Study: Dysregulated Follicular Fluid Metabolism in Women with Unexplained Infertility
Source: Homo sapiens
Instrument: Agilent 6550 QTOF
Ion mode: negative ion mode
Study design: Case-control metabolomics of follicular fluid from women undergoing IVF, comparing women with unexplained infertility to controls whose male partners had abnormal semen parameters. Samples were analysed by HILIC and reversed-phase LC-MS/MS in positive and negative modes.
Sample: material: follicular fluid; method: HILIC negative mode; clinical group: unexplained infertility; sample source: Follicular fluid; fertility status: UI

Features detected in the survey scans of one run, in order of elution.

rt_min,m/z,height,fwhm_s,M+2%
18.57,909.013,6.6e2,13,-
18.57,672.998,6.5e2,20,-
18.57,917.006,6.5e2,21,-
18.57,817.127,6.5e2,13,-
18.57,177.037,6.2e2,9,-
18.57,171.017,5.8e2,13,-
18.57,967.019,5.6e2,19,-
18.57,539.006,5.3e2,14,-
18.57,655.006,5.1e2,8,-
18.58,853.015,8.3e2,103,-
18.58,885.001,7.4e2,10,-
18.58,667.005,6.9e2,47,-
18.58,715.009,6.5e2,30,-
18.58,607.006,6.3e2,23,-
18.58,795.010,6.3e2,15,-
18.58,646.989,6.2e2,49,-
18.62,449.168,1.0e3,172,-
18.62,755.132,8.4e2,175,-
18.62,377.080,8.4e2,46,-
18.62,703.005,8.1e2,34,-
18.62,885.017,7.2e2,20,-
18.62,865.016,7.1e2,48,-
18.62,805.012,6.9e2,50,-
18.62,555.003,5.6e2,20,-
18.64,658.989,9.8e2,51,-
18.64,849.008,8.4e2,62,-
18.64,433.167,7.5e2,68,-
18.64,710.998,7.2e2,61,-
18.64,831.007,7.0e2,15,-
18.64,983.020,6.7e2,20,-
18.64,649.010,6.5e2,12,-
18.64,745.529,6.5e2,70,-
18.64,544.198,5.9e2,12,-
18.64,761.015,5.5e2,15,-
18.68,467.306,8.6e2,157,-
18.68,735.006,8.1e2,49,-
18.68,722.992,7.5e2,23,-
18.68,671.000,7.0e2,7,-
18.68,779.017,6.8e2,13,-
18.68,939.019,6.3e2,39,-
18.68,263.049,6.2e2,14,-
18.70,867.017,9.1e2,22,-
18.70,731.514,7.9e2,152,-
18.70,255.045,7.9e2,86,-
18.70,817.019,7.4e2,22,-
18.70,765.017,7.4e2,21,-
18.70,635.011,7.2e2,42,-
18.70,332.074,6.4e2,19,-
18.70,961.014,6.3e2,50,-
18.70,629.376,6.2e2,11,-
18.70,651.017,6.0e2,15,-
18.70,838.634,6.0e2,13,-
18.70,921.025,5.9e2,28,-
18.70,144.966,5.4e2,17,-
18.70,795.589,5.2e2,18,-
18.74,190.011,2.2e3,144,-
18.74,123.899,1.5e3,185,-
18.74,330.084,1.1e3,45,-
18.74,345.025,1.1e3,34,-
18.74,811.009,8.5e2,40,-
18.74,341.191,7.8e2,29,-
18.74,723.004,7.7e2,26,-
18.74,575.002,7.7e2,56,-
18.74,736.450,6.8e2,9,-
18.74,767.023,6.7e2,23,-
18.74,811.374,6.4e2,65,-
18.74,933.014,6.4e2,32,-
18.74,644.992,6.1e2,19,-
18.74,585.010,5.9e2,26,-
18.74,913.025,5.8e2,26,-
18.74,580.993,5.7e2,16,-
18.78,617.041,8.5e2,19,-
18.78,340.040,7.7e2,31,-
18.78,925.009,7.6e2,23,-
18.78,785.013,7.6e2,71,-
18.78,758.999,7.4e2,55,-
18.78,365.044,7.3e2,23,-
18.78,887.014,6.9e2,49,-
18.78,729.010,6.6e2,12,-
18.78,672.991,6.5e2,11,-
18.78,923.016,6.4e2,36,-
18.78,683.009,6.3e2,16,-
18.78,747.004,6.2e2,9,-
18.78,907.033,6.0e2,17,-
18.78,662.997,6.0e2,41,-
18.78,572.997,5.8e2,8,-
18.78,513.171,5.5e2,20,-
18.82,775.005,8.0e2,64,-
18.82,915.026,7.4e2,22,-
18.82,578.994,7.4e2,96,-
18.82,626.996,7.0e2,39,-
18.82,909.022,6.4e2,20,-
18.82,790.998,6.4e2,12,-
18.82,595.001,5.4e2,16,-
18.82,987.022,5.3e2,45,-
18.82,973.040,5.2e2,18,-
18.84,721.002,9.0e2,24,-
18.84,771.004,8.0e2,62,-
18.84,825.006,7.5e2,59,-
18.84,387.094,7.4e2,55,-
18.84,969.027,7.1e2,40,-
18.84,905.015,6.0e2,44,-
18.84,997.027,5.6e2,42,-
18.88,135.892,1.9e3,207,-
18.88,646.237,1.1e3,161,-
18.88,803.013,8.8e2,60,-
18.88,374.082,7.8e2,124,-
18.88,733.002,7.5e2,15,-
18.88,875.000,6.6e2,28,-
18.88,587.005,6.5e2,51,-
18.88,759.012,5.9e2,30,-
18.90,443.166,1.1e3,177,-
18.90,833.012,8.7e2,86,-
18.90,809.015,7.5e2,18,-
18.90,130.993,7.1e2,45,-
18.90,571.004,6.9e2,75,-
18.90,678.997,6.9e2,40,-
18.90,823.006,6.3e2,89,-
18.90,714.999,6.3e2,19,-
18.94,167.018,2.5e3,83,-
18.94,819.009,8.9e2,89,-
18.94,831.018,8.2e2,20,-
18.94,391.095,8.1e2,63,-
18.94,827.021,7.5e2,35,-
18.94,945.020,7.4e2,81,-
18.94,872.996,6.8e2,20,-
18.94,186.074,6.6e2,21,-
18.94,596.991,6.6e2,27,-
18.94,953.007,6.0e2,18,-
19.00,238.047,2.0e3,205,-
19.00,660.997,9.0e2,98,-
19.00,959.027,6.9e2,91,-
19.00,893.031,6.2e2,19,-
19.00,971.022,5.7e2,29,-
19.00,538.998,5.4e2,15,-
19.04,710.995,9.1e2,63,-
19.04,304.058,7.8e2,35,-
19.04,502.203,7.8e2,129,-
19.04,351.089,7.4e2,49,-
19.04,785.005,7.4e2,20,-
19.04,701.014,6.8e2,23,-
19.04,645.001,6.3e2,46,-
19.04,903.006,6.2e2,11,-
19.04,993.012,5.8e2,24,-
19.07,146.022,1.7e3,138,-
19.07,318.056,1.0e3,144,-
19.07,414.105,9.3e2,16,-
19.07,267.141,8.4e2,20,-
19.07,134.044,7.5e2,44,-
19.07,813.008,7.5e2,37,-
19.07,283.041,7.1e2,24,-
19.07,689.467,7.0e2,53,-
19.07,963.019,6.8e2,15,-
19.07,360.099,6.3e2,43,-
19.09,177.038,8.4e2,85,-
19.09,739.006,8.1e2,62,-
19.09,827.004,7.7e2,48,-
19.09,375.101,7.0e2,53,-
19.09,803.007,7.0e2,26,-
19.09,873.017,6.9e2,37,-
19.09,543.002,6.0e2,29,-
19.09,995.011,5.7e2,29,-
19.09,646.991,5.4e2,26,-
19.13,290.061,1.3e3,209,-
19.13,717.010,8.0e2,55,-
19.13,773.560,7.9e2,110,-
19.13,793.007,7.5e2,69,-
19.13,358.087,7.3e2,70,-
19.13,415.144,6.7e2,59,-
19.13,694.996,6.6e2,69,-
19.13,941.021,6.5e2,56,-
19.13,713.010,6.0e2,49,-
19.13,514.989,5.8e2,30,-
19.13,917.024,5.8e2,20,-
19.13,732.018,5.7e2,11,-
19.20,323.025,8.1e2,145,-
19.20,653.009,8.1e2,106,-
19.20,699.010,7.9e2,66,-
19.20,949.014,7.3e2,47,-
19.20,575.010,7.2e2,25,-
19.20,857.013,7.1e2,112,-
19.20,603.000,6.9e2,73,-
19.20,690.996,6.8e2,23,-
19.20,639.008,6.3e2,21,-
19.20,989.027,6.0e2,35,-
19.20,985.034,5.8e2,16,-
19.20,939.029,5.8e2,19,-
19.26,330.083,1.2e3,137,-
19.26,473.167,1.0e3,238,-
19.26,283.039,9.2e2,78,-
19.26,409.266,8.3e2,114,-
19.26,861.011,8.3e2,78,-
19.26,372.105,7.1e2,33,-
19.26,558.995,6.7e2,25,-
19.26,372.129,5.9e2,36,-
19.26,838.637,5.3e2,28,-
19.27,163.001,1.3e3,280,-
19.27,383.171,9.5e2,138,-
19.27,829.011,8.3e2,24,-
19.27,943.015,6.8e2,66,-
19.27,637.066,6.1e2,10,-
19.29,754.999,8.5e2,64,-
19.29,640.995,8.0e2,98,-
19.29,810.994,7.9e2,49,-
19.29,915.024,7.4e2,55,-
19.29,171.016,7.1e2,21,-
19.29,745.018,6.8e2,59,-
19.29,875.015,6.7e2,20,-
19.29,746.992,5.8e2,21,-
19.31,220.061,1.0e3,157,-
19.31,801.017,8.9e2,100,-
19.31,719.007,7.4e2,64,-
19.31,618.998,7.1e2,61,-
19.31,723.004,7.0e2,22,-
19.31,649.019,6.7e2,23,-
19.31,173.042,6.6e2,24,-
19.31,925.022,6.6e2,35,-
19.37,234.000,1.3e3,138,-
19.37,753.000,9.1e2,27,-
19.37,819.014,7.9e2,22,-
19.37,735.001,7.1e2,31,-
19.37,419.120,7.0e2,62,-
19.37,557.003,6.3e2,21,-
19.37,540.999,6.1e2,18,-
19.37,596.993,5.6e2,10,-
19.42,321.074,1.6e3,161,-
19.42,327.021,1.3e3,69,-
19.42,717.497,8.5e2,148,-
19.42,681.007,7.4e2,69,-
19.42,937.022,5.3e2,25,-
19.46,845.626,1.5e3,172,-
19.46,881.007,8.5e2,27,-
19.46,879.022,6.4e2,39,-
19.46,535.333,5.9e2,54,-
19.46,553.002,5.8e2,68,-
19.48,261.052,1.3e3,283,-
19.48,361.098,1.1e3,178,-
19.48,671.007,8.6e2,85,-
19.48,667.012,7.9e2,38,-
19.48,887.002,6.8e2,15,-
19.48,843.010,6.7e2,14,-
19.48,933.010,6.0e2,19,-
19.48,664.091,5.7e2,22,-
19.48,295.173,5.3e2,14,-
19.50,703.006,9.7e2,33,-
19.50,138.017,8.3e2,56,-
19.50,607.006,7.4e2,45,-
19.50,741.012,7.4e2,28,-
19.50,825.019,7.2e2,19,-
19.50,965.560,7.2e2,65,-
19.50,813.135,6.7e2,70,-
19.50,377.083,6.1e2,14,-
19.50,759.547,5.5e2,32,-
19.57,542.197,1.1e3,161,-
19.57,625.008,8.6e2,23,-
19.57,923.018,7.8e2,46,-
19.57,680.998,7.7e2,32,-
19.57,817.016,7.6e2,29,-
19.57,903.019,7.4e2,32,-
19.57,809.009,7.3e2,27,-
19.57,587.002,7.0e2,18,-
19.57,803.019,7.0e2,32,-
19.57,384.131,6.9e2,20,-
19.57,358.087,6.5e2,35,-
19.62,125.897,1.2e3,140,-
19.62,769.007,8.3e2,72,-
19.62,323.069,8.1e2,43,-
19.62,951.564,7.9e2,166,-
19.62,699.002,7.7e2,25,-
19.62,630.998,7.3e2,23,-
19.62,953.023,5.8e2,57,-
19.62,816.018,5.8e2,25,-
19.62,332.076,5.6e2,45,-
19.62,993.030,5.6e2,32,-
19.66,836.639,1.7e3,146,-
19.66,793.589,1.5e3,142,-
19.66,485.176,1.4e3,228,-
19.66,438.275,1.1e3,184,-
19.66,421.303,8.1e2,145,-
19.66,789.016,7.7e2,14,-
19.66,873.018,7.6e2,35,-
19.66,651.007,6.8e2,37,-
19.66,129.010,6.7e2,14,-
19.66,629.377,6.6e2,50,-
19.66,893.591,6.2e2,48,-
19.66,965.023,6.1e2,52,-
19.66,488.998,5.1e2,18,-
19.71,737.528,2.0e3,122,-
19.71,819.612,1.4e3,182,-
19.71,424.089,9.3e2,98,-
19.71,277.047,9.2e2,131,-
19.71,905.016,6.2e2,26,-
19.71,834.627,5.7e2,26,-
19.71,544.204,5.0e2,23,-
19.79,907.605,1.7e3,145,-
19.79,658.984,7.7e2,27,-
19.79,676.997,7.5e2,19,-
19.79,588.999,7.4e2,100,-
19.79,513.173,7.1e2,66,-
19.79,119.015,6.9e2,25,-
19.79,663.007,6.8e2,42,-
19.79,842.998,6.6e2,27,-
19.79,843.129,6.1e2,58,-
19.84,879.579,1.3e3,116,-
19.84,771.630,1.1e3,112,-
19.84,797.643,9.3e2,85,-
19.84,967.562,8.5e2,134,-
19.84,737.002,8.5e2,78,-
19.84,635.007,8.5e2,53,-
19.84,625.004,8.4e2,51,-
19.84,703.013,7.4e2,22,-
19.84,242.982,6.8e2,24,-
19.84,709.004,6.7e2,18,-
19.84,543.000,5.7e2,39,-
19.88,765.559,1.0e3,113,-
19.88,428.121,9.2e2,176,-
19.88,794.592,9.2e2,101,-
19.88,739.529,8.9e2,117,-
19.88,801.020,8.6e2,38,-
19.88,777.013,7.5e2,125,-
19.88,526.994,6.7e2,36,-
19.88,481.127,6.1e2,32,-
19.95,371.101,2.2e3,205,-
19.95,126.028,1.5e3,79,-
19.95,327.194,1.3e3,35,-
19.95,389.110,1.1e3,23,-
19.95,685.014,8.1e2,20,-
19.95,655.008,7.6e2,27,-
19.95,546.993,7.0e2,72,-
19.95,909.025,6.9e2,32,-
19.95,863.657,6.1e2,24,-
20.00,118.027,9.7e2,15,-
20.00,626.991,6.6e2,20,-
20.00,935.028,6.6e2,32,-
20.00,651.017,6.5e2,24,-
20.00,351.089,6.1e2,15,-
20.00,580.995,6.1e2,25,-
20.00,465.062,5.8e2,31,-
20.02,905.594,1.2e3,106,-
20.02,799.660,1.1e3,119,-
20.02,182.986,1.0e3,144,-
20.02,465.295,7.7e2,97,-
20.02,627.002,6.7e2,19,-
20.02,882.582,5.2e2,23,-
20.03,357.085,2.4e3,231,-
20.03,909.605,1.2e3,121,-
20.03,735.009,9.6e2,47,-
20.03,309.047,8.4e2,169,-
20.03,729.014,8.1e2,13,-
20.03,372.102,7.5e2,42,-
20.03,759.014,6.8e2,48,-
20.05,837.637,1.5e3,145,-
20.05,289.064,1.2e3,303,-
20.05,821.015,9.5e2,112,-
20.05,620.999,9.1e2,144,-
20.05,817.019,7.6e2,14,-
20.05,883.021,7.2e2,54,-
20.05,859.007,7.0e2,26,-
20.05,425.254,6.9e2,25,-
20.05,545.002,6.0e2,20,-
20.05,564.987,5.9e2,17,-
20.05,390.309,5.6e2,28,-
20.12,711.000,8.1e2,15,-
20.12,807.605,8.0e2,85,-
20.12,690.988,7.5e2,23,-
20.12,360.101,7.0e2,33,-
20.12,967.022,6.9e2,72,-
20.12,571.011,6.6e2,28,-
20.12,295.174,6.5e2,26,-
20.12,949.012,6.4e2,37,-
20.12,171.015,5.8e2,29,-
20.19,789.014,8.7e2,16,-
20.19,386.141,8.5e2,40,-
20.19,795.592,8.2e2,82,-
20.19,558.992,6.8e2,34,-
20.19,519.246,5.4e2,20,-
20.20,384.134,6.4e2,13,-
20.22,396.273,2.5e3,223,-
20.22,703.484,8.8e2,153,-
20.22,370.116,8.6e2,162,-
20.22,442.136,8.6e2,106,-
20.22,819.002,8.3e2,32,-
20.22,358.088,7.8e2,14,-
20.22,511.001,7.4e2,22,-
20.22,132.897,5.5e2,17,-
20.24,401.128,1.3e3,157,-
20.24,369.118,1.3e3,24,-
20.24,502.205,7.7e2,22,-
20.24,442.098,7.7e2,41,-
20.31,558.195,9.8e2,160,-
20.31,217.024,9.2e2,142,-
20.31,602.999,8.7e2,16,-
20.31,573.001,7.4e2,25,-
20.36,431.168,1.0e3,146,-
20.36,479.000,7.8e2,31,-
20.40,321.206,2.1e3,92,-
20.40,967.013,9.5e2,13,-
20.40,360.131,6.9e2,100,-
20.41,327.190,1.4e3,25,-
20.45,742.999,1.3e3,25,-
